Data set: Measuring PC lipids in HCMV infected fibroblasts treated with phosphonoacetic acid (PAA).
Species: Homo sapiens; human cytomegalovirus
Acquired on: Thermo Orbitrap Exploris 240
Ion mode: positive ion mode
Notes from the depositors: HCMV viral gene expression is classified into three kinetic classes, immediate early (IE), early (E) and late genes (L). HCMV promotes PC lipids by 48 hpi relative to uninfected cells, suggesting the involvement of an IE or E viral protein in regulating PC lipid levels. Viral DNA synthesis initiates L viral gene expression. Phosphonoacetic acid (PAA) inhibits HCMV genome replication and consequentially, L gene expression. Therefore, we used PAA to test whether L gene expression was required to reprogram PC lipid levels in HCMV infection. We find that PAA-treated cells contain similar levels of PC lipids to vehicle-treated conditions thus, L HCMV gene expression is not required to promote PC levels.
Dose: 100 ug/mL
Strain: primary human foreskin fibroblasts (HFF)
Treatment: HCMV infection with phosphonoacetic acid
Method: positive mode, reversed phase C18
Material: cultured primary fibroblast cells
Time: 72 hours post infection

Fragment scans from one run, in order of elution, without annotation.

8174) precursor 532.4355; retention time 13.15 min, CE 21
strong (>30%): 142.123 144.943 304.089
medium (5-30%): 114.989 307.937 398.982 418.414

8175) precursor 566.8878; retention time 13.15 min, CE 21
strong (>30%): 96.056 158.964 174.871 281.295 282.280 282.298 283.282 299.306 300.309 310.309 310.331 311.313 327.338 328.340 430.914
medium (5-30%): 365.369

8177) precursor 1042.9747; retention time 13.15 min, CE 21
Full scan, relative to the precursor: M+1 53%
strong (>30%): 1042.972
medium (5-30%): 146.615 176.595 203.433 205.423 249.487 527.703 763.368

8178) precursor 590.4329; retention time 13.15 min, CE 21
strong (>30%): 102.128 590.430
medium (5-30%): 67.899 253.730 355.421 370.848 376.751 385.679 458.030 554.796

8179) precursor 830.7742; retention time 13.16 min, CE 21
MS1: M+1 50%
strong (>30%): 92.090 101.939 135.108 140.037 158.200 224.974 432.814 735.799 830.770

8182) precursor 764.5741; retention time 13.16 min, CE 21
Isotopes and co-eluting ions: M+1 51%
strong (>30%): 102.128 764.574
weak (<5%): 663.453

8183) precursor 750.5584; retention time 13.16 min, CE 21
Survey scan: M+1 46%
strong (>30%): 88.112 750.558
weak (<5%): 551.329 607.389 663.452

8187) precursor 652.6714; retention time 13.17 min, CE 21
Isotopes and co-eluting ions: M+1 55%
strong (>30%): 88.112 652.672
medium (5-30%): 184.015 272.014 278.332 426.832 565.565
weak (<5%): 154.187

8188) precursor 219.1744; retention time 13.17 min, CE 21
strong (>30%): 219.174
weak (<5%): 66.919 88.033

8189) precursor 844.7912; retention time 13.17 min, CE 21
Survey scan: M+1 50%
strong (>30%): 200.040 218.037 241.903 260.193 389.989 468.252 620.988 655.591 728.134 838.624

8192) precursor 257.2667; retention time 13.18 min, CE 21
strong (>30%): 257.267
weak (<5%): 110.025 122.091 194.009 195.013 196.005 214.960

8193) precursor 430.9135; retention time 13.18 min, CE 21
strong (>30%): 158.964
medium (5-30%): 60.081 64.977 98.984 430.915
weak (<5%): 228.274 237.826 361.186 375.227 409.177

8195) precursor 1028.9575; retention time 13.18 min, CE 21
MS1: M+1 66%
strong (>30%): 1028.958
medium (5-30%): 132.175 285.125 678.867 721.850 761.038 869.500 916.535

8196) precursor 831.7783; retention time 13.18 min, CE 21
strong (>30%): 299.062 355.070
medium (5-30%): 138.104 207.145 221.084 226.905 281.052 331.355 415.038 429.085 451.826 454.425 495.443 510.826 768.212

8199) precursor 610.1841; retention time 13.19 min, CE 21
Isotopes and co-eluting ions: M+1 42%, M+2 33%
strong (>30%): 355.070 610.183
medium (5-30%): 74.096 88.976 197.012 215.813 239.096 285.008 415.038 537.535

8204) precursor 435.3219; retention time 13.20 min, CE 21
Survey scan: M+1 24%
strong (>30%): 435.326
medium (5-30%): 52.056 83.034 153.851 422.029

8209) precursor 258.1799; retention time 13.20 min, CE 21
strong (>30%): 258.179
medium (5-30%): 196.005 198.185
weak (<5%): 61.897 90.001 135.862 230.245

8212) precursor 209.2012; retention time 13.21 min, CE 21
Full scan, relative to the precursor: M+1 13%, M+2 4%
strong (>30%): 209.201
weak (<5%): 149.023 167.034

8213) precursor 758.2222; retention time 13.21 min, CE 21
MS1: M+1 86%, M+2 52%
strong (>30%): 758.222
medium (5-30%): 149.045 184.073 221.084 239.095 281.051 299.062 341.018 355.071 359.028 415.037 429.089 503.107
weak (<5%): 225.043 231.027 239.878 285.008 344.976 418.992 453.033 457.948 475.005

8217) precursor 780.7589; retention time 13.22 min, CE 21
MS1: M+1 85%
strong (>30%): 118.123 199.151 224.241 265.138 401.975 666.798

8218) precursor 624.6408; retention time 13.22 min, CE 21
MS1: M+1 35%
strong (>30%): 565.567 624.636
medium (5-30%): 179.927 239.095 295.103 369.123 480.972 509.882 513.255 537.532

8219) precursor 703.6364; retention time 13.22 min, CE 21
strong (>30%): 703.636
medium (5-30%): 78.037 86.055 90.074 130.959 144.099 158.964 184.074 207.955 335.292 420.285 422.016 526.051 628.210

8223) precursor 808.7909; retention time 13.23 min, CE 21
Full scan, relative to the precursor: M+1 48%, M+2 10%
strong (>30%): 102.128
medium (5-30%): 141.308
weak (<5%): 89.483 110.723 119.252 134.735 135.610 199.404 203.736 216.799 353.464

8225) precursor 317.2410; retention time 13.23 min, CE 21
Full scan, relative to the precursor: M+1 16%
strong (>30%): 102.128
medium (5-30%): 63.078

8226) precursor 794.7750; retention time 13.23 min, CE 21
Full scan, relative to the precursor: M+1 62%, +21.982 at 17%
strong (>30%): 88.112
medium (5-30%): 132.138 228.541 751.136

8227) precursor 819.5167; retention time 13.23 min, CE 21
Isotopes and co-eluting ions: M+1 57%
strong (>30%): 89.078 101.001 105.956 156.175 186.021 219.071 331.832

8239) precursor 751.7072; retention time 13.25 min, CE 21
strong (>30%): 88.112
medium (5-30%): 89.115
weak (<5%): 664.457

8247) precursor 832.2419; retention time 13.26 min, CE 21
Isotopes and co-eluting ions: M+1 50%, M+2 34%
strong (>30%): 355.070 832.238
medium (5-30%): 170.190 192.028 221.085 225.043 239.095 281.051 299.062 300.913 359.028 415.035 429.089
weak (<5%): 117.059

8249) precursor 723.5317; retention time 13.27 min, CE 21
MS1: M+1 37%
strong (>30%): 723.531
medium (5-30%): 202.090 425.462 552.331 608.395 664.458 698.130
weak (<5%): 81.015 153.843 197.167 320.334

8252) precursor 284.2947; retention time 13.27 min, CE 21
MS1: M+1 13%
strong (>30%): 284.295
weak (<5%): 284.056

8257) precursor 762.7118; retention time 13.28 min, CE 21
strong (>30%): 100.112 102.128 167.835 286.148 297.684 369.352 503.168 569.201 577.519 614.819 642.187
medium (5-30%): 159.852

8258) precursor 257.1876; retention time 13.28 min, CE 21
strong (>30%): 257.188
weak (<5%): 149.933 160.107 195.013

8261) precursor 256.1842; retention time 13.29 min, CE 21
strong (>30%): 256.184
medium (5-30%): 194.009
weak (<5%): 125.107

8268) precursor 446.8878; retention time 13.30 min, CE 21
strong (>30%): 149.023 174.938 276.347 361.027 442.794

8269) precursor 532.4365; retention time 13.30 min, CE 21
strong (>30%): 142.123
medium (5-30%): 215.781 216.004 231.847

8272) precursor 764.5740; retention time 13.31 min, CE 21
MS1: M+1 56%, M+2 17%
strong (>30%): 102.128 764.574

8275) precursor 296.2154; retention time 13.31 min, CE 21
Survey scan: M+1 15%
strong (>30%): 207.186 296.215
medium (5-30%): 125.107
weak (<5%): 83.086

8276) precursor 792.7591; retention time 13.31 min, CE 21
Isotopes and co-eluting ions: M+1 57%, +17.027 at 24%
strong (>30%): 85.292 124.826 159.209 232.443 607.559 792.762

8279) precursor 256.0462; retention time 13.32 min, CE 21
strong (>30%): 194.009 256.046
medium (5-30%): 88.076 125.107

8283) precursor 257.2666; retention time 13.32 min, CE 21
strong (>30%): 257.267
weak (<5%): 53.987 101.058 123.073 195.012

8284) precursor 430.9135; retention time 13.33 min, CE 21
strong (>30%): 158.964
medium (5-30%): 60.081 64.977 98.984 430.917
weak (<5%): 71.040 135.050 138.138 152.855 167.060 175.963 208.953 212.929 301.020 311.296 317.277 356.423 399.058

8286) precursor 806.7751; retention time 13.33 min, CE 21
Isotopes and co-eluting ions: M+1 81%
strong (>30%): 126.888 132.152 188.850 333.929 344.230 414.269 415.272 806.778

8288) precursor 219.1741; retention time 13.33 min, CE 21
strong (>30%): 219.174
weak (<5%): 112.954 177.090

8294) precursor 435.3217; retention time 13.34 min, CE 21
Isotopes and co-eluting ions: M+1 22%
strong (>30%): 107.098 435.325
medium (5-30%): 215.035 223.190 329.805

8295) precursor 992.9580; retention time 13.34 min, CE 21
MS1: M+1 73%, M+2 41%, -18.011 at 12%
strong (>30%): 992.956
medium (5-30%): 245.456
weak (<5%): 132.219 143.266 242.561 391.069 556.730

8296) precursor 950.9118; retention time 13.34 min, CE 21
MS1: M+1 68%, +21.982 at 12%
strong (>30%): 950.911
weak (<5%): 206.244 284.071 286.725 328.258 413.267 558.018 581.294 770.668

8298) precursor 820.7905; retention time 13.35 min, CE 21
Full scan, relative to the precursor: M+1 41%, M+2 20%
strong (>30%): 88.112
medium (5-30%): 244.764 368.724 382.849 413.267 418.164 478.318 560.537

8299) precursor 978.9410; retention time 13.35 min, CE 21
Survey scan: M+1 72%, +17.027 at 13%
strong (>30%): 978.952
medium (5-30%): 108.858 199.021

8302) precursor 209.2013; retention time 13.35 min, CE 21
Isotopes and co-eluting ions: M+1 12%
strong (>30%): 209.201
weak (<5%): 149.023 167.034

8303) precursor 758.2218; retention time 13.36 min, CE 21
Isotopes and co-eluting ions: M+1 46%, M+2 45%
strong (>30%): 299.062 758.221
medium (5-30%): 149.045 184.073 221.085 225.043 239.095 281.051 341.018 355.071 359.028 415.037 429.088 503.107
weak (<5%): 167.055 238.275 326.965 382.857 595.429

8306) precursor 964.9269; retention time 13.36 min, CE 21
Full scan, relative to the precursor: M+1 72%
strong (>30%): 964.928
medium (5-30%): 103.020 188.887 188.931 226.272 264.046 311.132 377.115 541.543 625.243 696.305 815.090
weak (<5%): 189.046 390.443
